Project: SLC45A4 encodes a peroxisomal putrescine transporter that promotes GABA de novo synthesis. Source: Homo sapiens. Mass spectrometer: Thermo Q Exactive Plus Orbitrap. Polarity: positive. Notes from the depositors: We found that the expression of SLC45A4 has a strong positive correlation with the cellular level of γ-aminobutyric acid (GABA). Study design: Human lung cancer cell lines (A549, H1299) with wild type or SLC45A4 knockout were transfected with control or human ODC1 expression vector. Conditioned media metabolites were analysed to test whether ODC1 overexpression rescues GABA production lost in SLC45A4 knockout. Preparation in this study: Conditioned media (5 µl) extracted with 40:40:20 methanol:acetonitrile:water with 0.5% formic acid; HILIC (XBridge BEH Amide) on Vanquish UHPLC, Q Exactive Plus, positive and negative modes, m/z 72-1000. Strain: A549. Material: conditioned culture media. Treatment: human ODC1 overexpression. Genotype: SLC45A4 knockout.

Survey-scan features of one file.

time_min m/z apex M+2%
4.52 264.144 4.4e4 -
4.52 207.124 4.0e4 -
4.52 197.128 3.9e4 -
4.52 523.862 2.3e5 -
4.52 583.896 2.2e5 -
4.52 543.901 2.2e5 -
4.52 538.897 1.9e5 -
4.52 550.875 8.9e4 -
4.52 380.254 7.0e4 -
4.52 605.866 6.8e4 -
4.52 419.315 6.8e4 -
4.52 512.859 6.0e4 -
4.52 167.118 5.1e4 -
4.52 363.228 5.1e4 -
4.52 182.102 5.0e4 -
4.52 509.846 4.8e4 -
4.52 184.133 4.7e4 -
4.52 119.086 4.6e4 -
4.52 181.134 4.6e4 -
4.52 488.395 4.1e4 -
4.52 253.191 4.0e4 -
4.52 325.212 3.9e4 -
4.53 253.128 2.2e5 -
4.53 244.998 6.1e4 -
4.53 243.064 4.6e4 -
4.53 123.117 4.3e4 -
4.53 129.019 4.3e4 -
4.53 222.149 4.3e4 -
4.53 328.211 4.2e4 -
4.53 606.870 4.8e4 -
4.53 155.076 3.9e4 -
4.54 209.129 4.6e4 -
4.54 323.197 4.3e4 -
4.54 172.133 4.1e4 -
4.55 173.129 8.2e4 -
4.55 132.151 5.9e4 -
4.55 400.254 3.9e4 -
4.56 141.066 5.9e4 -
4.56 159.113 4.0e4 -
4.56 576.910 1.3e5 -
